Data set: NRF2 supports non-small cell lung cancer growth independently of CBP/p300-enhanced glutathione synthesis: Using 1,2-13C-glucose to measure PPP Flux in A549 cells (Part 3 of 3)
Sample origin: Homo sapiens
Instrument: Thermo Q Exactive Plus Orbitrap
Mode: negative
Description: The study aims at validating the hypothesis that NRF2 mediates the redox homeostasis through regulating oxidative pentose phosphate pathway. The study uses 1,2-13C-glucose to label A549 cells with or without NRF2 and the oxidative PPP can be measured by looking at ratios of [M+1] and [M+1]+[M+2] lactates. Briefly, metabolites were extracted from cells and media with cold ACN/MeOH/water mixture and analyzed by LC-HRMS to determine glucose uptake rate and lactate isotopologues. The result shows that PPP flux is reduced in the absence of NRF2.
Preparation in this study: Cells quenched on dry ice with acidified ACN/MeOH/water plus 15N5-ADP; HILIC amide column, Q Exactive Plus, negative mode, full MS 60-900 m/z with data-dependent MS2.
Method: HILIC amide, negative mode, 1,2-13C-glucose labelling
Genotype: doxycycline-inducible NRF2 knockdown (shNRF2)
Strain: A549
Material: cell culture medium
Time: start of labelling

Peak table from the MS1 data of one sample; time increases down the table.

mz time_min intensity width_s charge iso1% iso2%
99.924 0.13 1.2e5 6 - - -
92.024 0.13 1.4e6 1 - - -
91.029 0.13 9.2e5 1 - - -
122.035 0.13 5.0e5 1 - - -
143.035 0.13 4.5e5 1 - - -
157.051 0.13 4.3e5 1 - - -
124.050 0.13 3.1e5 1 - - -
159.066 0.13 1.4e5 3 - - -
115.920 0.13 1.3e5 1 - - -
154.026 0.13 1.2e5 1 - - -
168.030 0.13 1.1e5 2 - - -
127.016 0.13 1.1e5 1 - - -
123.019 0.13 8.4e4 2 - - -
136.050 0.13 7.9e4 5 - - -
114.935 0.14 9.6e5 3 - - -
85.998 0.14 8.1e5 1 - - -
123.901 0.14 6.9e5 2 - - -
94.979 0.14 4.7e5 7 - - -
346.872 0.14 3.1e5 2 - - -
134.864 0.14 2.8e5 1 - - -
115.075 0.14 2.6e5 1 - - -
75.007 0.14 1.7e5 4 - - -
137.023 0.14 1.4e5 1 - - -
112.998 0.14 1.4e5 3 - - -
562.874 0.14 1.1e5 4 - - -
135.044 0.14 1.1e5 1 - - -
128.009 0.14 1.0e5 1 - - -
116.034 0.14 7.7e4 2 - - -
337.906 0.15 1.5e6 2 - - -
339.904 0.15 6.6e5 2 - - -
132.867 0.15 5.1e5 2 - - -
146.907 0.15 3.2e5 2 - - -
176.842 0.15 2.8e5 2 - - -
348.869 0.15 2.5e5 2 - - -
560.875 0.15 2.4e5 3 - - -
112.014 0.15 1.9e5 3 - - -
178.842 0.15 1.9e5 2 - - -
165.030 0.15 1.9e5 2 - - -
125.899 0.15 1.9e5 1 - - -
148.906 0.15 1.8e5 2 - - -
180.839 0.15 1.7e5 3 - - -
139.014 0.15 1.6e5 2 - - -
61.985 0.15 1.6e5 5 - - -
136.862 0.15 1.5e5 2 - - -
74.023 0.15 1.4e5 3 - - -
154.014 0.15 1.4e5 4 - - -
147.945 0.15 1.4e5 2 - - -
138.018 0.15 1.4e5 3 - - -
163.014 0.15 1.1e5 2 - - -
305.082 0.15 1.1e5 2 - - -
213.055 0.15 1.1e5 2 - - -
233.020 0.15 1.1e5 2 - - -
249.095 0.15 1.1e5 1 - - -
126.055 0.15 9.6e4 4 - - -
89.940 0.15 9.3e4 2 - - -
112.003 0.15 9.0e4 2 - - -
127.896 0.15 9.0e4 1 - - -
136.025 0.15 8.9e4 3 - - -
136.998 0.15 8.4e4 4 - - -
207.004 0.15 8.4e4 1 - - -
372.914 0.15 7.8e4 3 - - -
191.009 0.15 7.8e4 2 - - -
247.844 0.15 7.8e4 2 - - -
149.944 0.15 7.7e4 1 - - -
191.921 0.15 7.6e4 2 - - -
136.039 0.15 7.5e4 9 - - -
103.002 0.15 7.3e4 3 - - -
205.025 0.15 7.2e4 2 - - -
126.018 0.15 6.9e4 5 - - -
134.893 0.15 7.2e5 7 - - -
158.938 0.15 7.1e5 12 - - -
98.023 0.15 6.8e5 9 - - -
381.881 0.15 5.5e5 38 - - -
167.877 0.15 5.2e5 6 - - -
169.876 0.15 4.3e5 2 - - -
139.998 0.15 4.1e5 2 - - -
248.848 0.15 3.9e5 3 - - -
142.019 0.15 2.9e5 4 - - -
257.939 0.15 2.5e5 6 - - -
166.014 0.15 2.4e5 2 - - -
85.028 0.15 2.2e5 14 - - -
136.890 0.15 2.1e5 2 - - -
192.883 0.15 2.0e5 3 - - -
134.046 0.15 1.9e5 20 - - -
370.916 0.15 1.7e5 2 - - -
171.873 0.15 1.7e5 5 - - -
95.024 0.15 1.7e5 2 - - -
112.039 0.15 1.6e5 10 - - -
224.976 0.15 1.5e5 2 - - -
167.009 0.15 1.4e5 2 - - -
181.025 0.15 1.1e5 3 - - -
87.019 0.15 9.6e4 5 - - -
155.873 0.15 9.5e4 2 - - -
182.009 0.15 9.5e4 2 - - -
199.849 0.15 9.4e4 4 - - -
249.843 0.15 9.3e4 2 - - -
132.995 0.15 8.3e4 2 - - -
122.023 0.15 7.9e4 8 - - -
169.874 0.16 1.7e5 2 - - -
114.018 0.16 1.5e5 2 - - -
259.936 0.16 1.4e5 3 - - -
137.034 0.16 1.2e5 4 - - -
137.009 0.16 1.0e5 3 - - -
180.041 0.16 1.0e5 3 - - -
61.989 0.16 8.9e4 4 - - -
141.055 0.16 8.3e4 7 - - -
178.839 0.16 8.1e4 7 - - -
119.034 0.16 1.4e6 2 - - -
383.881 0.16 5.1e5 39 - - -
190.883 0.16 2.4e5 3 - - -
129.055 0.16 2.4e5 4 - - -
390.847 0.16 1.8e5 7 - - -
160.934 0.16 1.6e5 24 - - -
99.044 0.16 1.3e5 11 - - -
128.034 0.16 1.2e5 14 - - -
94.029 0.16 1.0e5 4 - - -
197.117 0.16 8.4e4 4 - - -
282.252 0.16 7.5e4 2 - - -
139.050 0.16 7.3e4 2 - - -
130.991 0.17 1.5e6 2 - - -
73.028 0.17 1.1e6 5 - - -
392.846 0.17 2.6e5 4 - - -
278.000 0.17 2.1e5 30 - - -
110.023 0.17 1.5e5 9 - - -
111.019 0.17 1.1e5 12 - - -
192.911 0.17 9.4e4 5 - - -
140.034 0.17 8.2e4 3 - - -
140.985 0.17 2.9e5 5 - - -
135.019 0.17 2.4e5 9 - - -
71.013 0.17 1.9e5 14 - - -
136.990 0.17 1.7e5 14 - - -
153.030 0.17 1.3e5 3 - - -
268.094 0.17 1.0e5 4 - - -
159.914 0.17 9.0e4 13 - - -
100.039 0.17 8.8e4 9 - - -
313.931 0.17 2.9e5 41 - - -
99.019 0.17 1.3e5 30 - - -
292.946 0.17 8.5e4 7 - - -
298.060 0.17 8.0e4 4 - - -
604.851 0.17 7.1e4 2 - - -
69.008 0.18 1.2e6 2 - - -
86.023 0.18 2.6e5 12 - - -
129.018 0.18 8.7e4 7 - - -
284.958 0.18 8.1e4 7 - - -
125.034 0.18 7.0e4 7 - - -
135.030 0.18 6.9e4 12 - - -
249.099 0.18 5.1e5 5 - - -
111.007 0.18 1.1e5 7 - - -
72.008 0.19 3.2e5 12 - - -
169.876 0.19 2.8e5 3 - - -
471.943 0.19 9.8e4 3 - - -
248.944 0.19 9.0e4 1 - - -
248.994 0.20 1.8e5 40 - - -
248.948 0.20 8.8e4 6 - - -
125.060 0.20 8.1e4 6 - - -
119.034 0.20 1.3e6 3 - - -
293.176 0.20 1.1e5 6 - - -
285.271 0.20 7.7e4 17 - - -
130.094 0.20 6.9e4 18 - - -
113.023 0.21 8.5e4 17 - - -
96.008 0.22 2.4e5 10 - - -
82.028 0.22 1.1e5 6 - - -
249.002 0.22 8.7e4 3 - - -
312.172 0.22 7.3e4 6 - - -
248.846 0.23 5.0e5 6 - - -
398.123 0.23 9.1e4 10 - - -
125.023 0.24 8.4e4 9 - - -
113.060 0.24 1.1e5 21 - - -
85.003 0.24 4.4e5 16 - - -
87.044 0.25 8.5e5 20 - - -
100.003 0.25 1.0e5 12 - - -
369.097 0.25 8.2e4 8 - - -
119.034 0.25 1.4e6 3 - - -
114.018 0.25 1.2e5 12 - - -
174.954 0.25 7.6e4 5 - - -
134.893 0.26 4.3e5 3 - - -
169.876 0.26 2.6e5 2 - - -
66.008 0.26 1.1e5 2 - - -
325.311 0.26 1.0e5 3 - - -
127.000 0.26 8.3e5 2 - - -
314.930 0.26 9.6e4 11 - - -
200.022 0.26 8.4e4 3 - - -
101.059 0.27 9.4e5 10 - - -
97.039 0.27 1.2e5 10 - - -
281.983 0.27 1.1e5 8 - - -
63.991 0.27 9.9e4 18 - - -
135.970 0.27 1.1e6 10 - - -
249.100 0.27 5.0e5 5 - - -
119.034 0.27 1.6e6 5 - - -
169.876 0.27 2.7e5 2 - - -
327.086 0.27 1.1e5 12 - - -
115.075 0.28 8.8e5 25 - - -
249.002 0.28 7.2e4 2 - - -
105.045 0.28 1.3e5 7 - - -
159.065 0.29 8.0e4 2 - - -
197.092 0.29 1.0e5 7 - - -
134.893 0.30 4.4e5 3 - - -
232.924 0.30 1.8e5 42 - - -
73.028 0.30 9.3e5 3 1 6 -
146.907 0.30 1.4e5 3 - - -
159.938 0.30 1.0e5 7 - - -
112.984 0.31 5.7e5 14 - - -
248.846 0.31 5.1e5 5 - - -
94.979 0.31 3.8e5 8 - - -
127.000 0.31 8.0e5 2 - - -
425.123 0.31 1.5e5 35 - - -
188.971 0.31 1.1e5 8 - - -
323.961 0.31 7.4e4 14 - - -
174.991 0.31 7.2e4 4 - - -
130.991 0.31 1.1e6 3 - - -
89.023 0.31 1.4e5 28 - - -
354.086 0.33 1.3e5 11 - - -
248.944 0.33 8.8e4 4 - - -
125.899 0.33 7.0e4 2 - - -
116.079 0.34 8.5e4 19 - - -
60.031 0.35 1.5e5 6 - - -
173.957 0.35 9.3e4 29 - - -
128.045 0.35 6.9e4 8 - - -
69.008 0.35 1.4e6 2 - - -
169.876 0.35 2.4e5 2 - - -
249.100 0.36 5.0e5 6 - - -
119.016 0.36 1.1e6 43 - - -
101.059 0.36 8.5e5 5 - - -
91.029 0.36 6.9e5 20 - - -
237.950 0.36 8.1e4 15 - - -
302.055 0.37 1.4e5 15 - - -
116.024 0.37 1.3e5 13 - - -
172.141 0.37 8.1e4 7 - - -
169.876 0.37 1.8e5 1 - - -
72.008 0.37 1.6e5 10 - - -
286.912 0.38 1.3e5 6 - - -
248.944 0.38 7.2e4 4 - - -
117.927 0.39 5.5e5 16 - - -
169.876 0.39 2.2e5 2 - - -
68.013 0.39 1.9e5 21 - - -
194.905 0.39 1.3e6 44 - - -
114.933 0.39 2.9e5 46 - - -
130.991 0.40 1.1e6 7 - - -
116.971 0.40 9.8e4 3 - - -
292.946 0.40 7.6e4 16 - - -
196.994 0.40 2.4e5 41 - - -
266.078 0.41 7.3e4 19 - - -
248.846 0.41 5.2e5 6 - - -
141.091 0.41 1.5e5 25 - - -
146.907 0.41 1.1e5 4 - - -
112.984 0.41 5.7e5 3 - - -
121.943 0.41 1.1e5 18 - - -
116.971 0.41 7.9e4 1 - - -
117.054 0.41 7.4e4 4 - - -
105.045 0.43 1.0e5 9 - - -
287.984 0.44 8.7e4 17 - - -
248.990 0.45 3.0e5 40 - - -
166.022 0.45 1.2e5 40 - - -
249.100 0.45 5.1e5 6 - - -
196.903 0.45 6.9e4 29 - - -
60.031 0.45 1.4e5 6 - - -
116.971 0.46 1.3e5 7 - - -
187.046 0.46 9.2e4 6 - - -
102.063 0.47 9.1e4 2 - - -
158.988 0.47 8.8e4 6 - - -
135.970 0.48 1.1e6 14 - - -
118.926 0.48 1.6e5 20 - - -
130.991 0.48 1.0e6 7 - - -
169.876 0.48 2.0e5 1 - - -
143.990 0.48 1.7e5 5 - - -
73.028 0.48 7.3e5 2 - - -
169.122 0.48 1.4e5 22 - - -
136.990 0.49 1.8e5 14 - - -
68.013 0.49 1.5e5 10 - - -
148.969 0.50 1.2e5 23 - - -
162.939 0.50 1.1e5 18 - - -
95.951 0.51 7.6e4 8 - - -
73.028 0.51 7.9e5 2 - - -
248.846 0.51 5.2e5 6 - - -
169.876 0.51 2.1e5 4 - - -
146.907 0.51 1.2e5 4 - - -
129.990 0.51 1.1e5 22 - - -
248.944 0.51 8.4e4 5 - - -
97.039 0.52 1.6e5 50 - - -
249.001 0.52 8.3e4 5 - - -
235.953 0.52 9.1e5 43 - - -
348.042 0.53 8.6e4 4 - - -
248.948 0.54 8.1e4 5 - - -
205.159 0.55 7.6e4 2 - - -
339.327 0.55 7.4e4 15 - - -
62.003 0.55 1.3e5 6 - - -
173.003 0.55 1.4e5 37 - - -
249.100 0.56 4.9e5 6 - - -
370.916 0.57 8.5e4 2 - - -
147.962 0.58 7.4e4 15 - - -
113.034 0.58 8.4e4 5 - - -
112.954 0.59 8.6e4 3 - - -
381.113 0.59 9.2e4 3 - - -
183.102 0.59 7.1e4 7 - - -
144.110 0.59 7.0e4 2 - - -
130.991 0.59 1.0e6 3 - - -
169.876 0.60 2.4e5 4 - - -
120.037 0.60 1.1e5 28 - - -
460.104 0.60 9.0e4 3 - - -
249.005 0.60 7.6e4 2 - - -
165.018 0.61 1.1e6 45 - - -
248.846 0.61 5.0e5 6 - - -
146.907 0.61 1.1e5 4 - - -
248.998 0.61 9.9e4 10 - - -
117.927 0.62 5.6e5 29 - - -
294.982 0.62 8.3e4 16 - - -
73.028 0.63 7.6e5 56 - - -
397.108 0.63 9.1e4 3 - - -
185.060 0.63 7.4e4 2 - - -
305.082 0.64 4.9e5 3 1 19 -
127.000 0.65 6.9e5 2 - - -
197.060 0.65 7.5e4 2 - - -
220.995 0.65 6.9e4 15 - - -
201.905 0.65 7.3e4 9 - - -
249.100 0.66 5.0e5 5 - - -
140.985 0.66 3.6e5 53 - - -
118.029 0.66 1.8e5 4 - - -
138.018 0.67 1.8e5 3 - - -
137.985 0.67 8.1e4 16 - - -
91.029 0.67 6.8e5 17 - - -
89.023 0.67 1.2e5 7 - - -
471.943 0.67 9.9e4 6 - - -
248.944 0.67 7.1e4 4 - - -
130.991 0.68 1.1e6 3 - - -
210.931 0.68 2.7e5 41 - - -
272.883 0.68 2.3e5 43 - - -
250.981 0.68 7.5e4 8 - - -
169.876 0.68 2.2e5 2 - - -
208.934 0.69 5.5e5 44 - - -
249.002 0.69 8.2e4 5 - - -
143.020 0.69 8.0e4 16 - - -
208.072 0.69 7.9e4 2 - - -
248.846 0.69 5.1e5 5 - - -
328.070 0.69 1.1e5 13 - - -
209.934 0.69 9.1e4 9 - - -
121.028 0.69 6.7e5 14 1 8 -
213.055 0.69 5.0e5 3 1 14 -
146.907 0.69 1.2e5 4 - - -
135.044 0.69 8.6e4 4 - - -
118.028 0.70 1.2e5 1 - - -
256.961 0.70 9.6e4 13 - - -
268.094 0.70 7.5e4 9 - - -
135.970 0.71 1.2e6 15 - - -
172.957 0.71 7.4e5 43 - - -
185.081 0.72 6.9e4 10 - - -
127.000 0.73 1.0e6 21 - - -
130.991 0.73 1.0e6 2 - - -
119.946 0.73 3.1e5 41 - - -
169.876 0.74 2.2e5 4 - - -
232.979 0.74 1.3e5 10 - - -
249.100 0.75 5.2e5 5 - - -
248.948 0.75 1.1e5 9 - - -
130.991 0.75 1.0e6 6 - - -
248.998 0.75 1.2e5 12 - - -
121.943 0.76 1.0e5 12 - - -
61.019 0.76 1.4e5 4 - - -
222.968 0.76 1.3e5 11 - - -
89.023 0.77 1.0e5 5 - - -
157.005 0.77 8.8e4 6 - - -
169.876 0.77 2.2e5 1 - - -
82.028 0.77 1.8e5 101 - - -
175.000 0.77 7.5e4 21 - - -
248.944 0.77 9.0e4 3 - - -
248.846 0.79 4.6e5 8 - - -
287.142 0.79 9.6e4 2 - - -
141.923 0.80 9.2e4 2 - - -
116.971 0.80 8.9e4 2 - - -
125.899 0.80 7.1e4 5 - - -
122.024 0.80 5.5e5 3 1 8 -
273.127 0.80 5.5e5 3 2 24 -
135.970 0.81 1.1e6 2 - - -
239.067 0.81 6.9e4 2 - - -
169.876 0.81 2.2e5 3 - - -
132.922 0.81 8.7e4 10 - - -
98.948 0.82 2.5e5 3 - - -
105.959 0.82 5.4e5 3 - - -
321.210 0.82 3.3e5 3 1 24 -
473.282 0.82 2.2e5 3 1 34 -
307.195 0.82 1.3e5 3 - - -
100.945 0.82 9.2e4 2 - - -
236.953 0.83 2.7e5 44 - - -
249.096 0.83 2.4e5 2 - - -
195.905 0.83 2.3e5 44 - - -
337.205 0.83 1.1e5 3 - - -
421.226 0.83 1.1e5 3 - - -
279.164 0.83 1.8e5 3 - - -
439.113 0.83 1.1e5 3 1 33 -
134.893 0.84 9.5e5 2 - - -
196.852 0.84 7.4e4 7 - - -
653.301 0.84 7.3e4 6 - - -
339.200 0.84 1.3e6 3 1 22 6
350.125 0.84 1.6e5 3 - - -
259.955 0.84 1.4e5 3 - - -
353.200 0.84 1.3e5 3 - - -
82.040 0.84 1.2e5 41 - - -
347.151 0.84 7.4e4 2 - - -
396.146 0.84 7.3e4 3 - - -
136.890 0.85 4.2e5 7 - - -
309.174 0.85 2.8e5 3 1 17 -
135.894 0.85 1.4e5 9 - - -
